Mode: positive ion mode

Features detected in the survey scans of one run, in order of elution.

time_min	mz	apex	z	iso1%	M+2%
17.01	416.320	5.9e1	-	-	-
17.02	497.483	2.0e2	-	-	-
17.02	445.335	2.0e2	-	-	-
17.02	502.440	1.9e2	-	-	-
17.02	657.575	1.9e2	-	-	-
17.02	543.464	1.9e2	-	-	-
17.02	712.634	1.8e2	-	-	-
17.02	515.433	1.8e2	-	-	-
17.02	685.592	1.6e2	-	-	-
17.02	702.686	1.6e2	-	-	-
17.02	569.583	1.6e2	-	-	-
17.02	392.311	1.4e2	-	-	-
17.02	702.542	1.3e2	-	-	-
17.02	355.231	1.2e2	-	-	-
17.02	433.355	1.1e2	-	-	-
17.02	528.560	7.7e1	-	-	-
17.02	719.559	7.6e1	-	-	-
17.02	705.701	6.7e1	-	-	-
17.02	693.710	6.0e1	-	-	-
17.02	759.609	5.7e1	-	-	-
17.03	613.522	1.9e2	-	-	-
17.03	467.436	1.8e2	-	-	-
17.03	393.323	1.8e2	-	-	-
17.03	569.467	1.8e2	-	-	-
17.03	541.452	1.6e2	-	-	-
17.03	597.616	1.5e2	-	-	-
17.03	597.505	1.5e2	-	-	-
17.03	380.329	1.3e2	-	-	-
17.03	703.548	1.3e2	-	-	-
17.03	540.451	1.2e2	-	-	-
17.03	625.649	1.1e2	-	-	-
17.03	457.363	9.7e1	-	-	-
17.03	706.715	9.5e1	-	-	-
17.03	679.696	8.4e1	-	-	-
17.03	661.501	8.4e1	-	-	-
17.03	384.360	7.9e1	-	-	-
17.03	579.446	7.1e1	-	-	-
17.03	785.626	6.8e1	-	-	-
17.03	707.499	6.6e1	-	-	-
17.03	1032.903	6.4e1	-	-	-
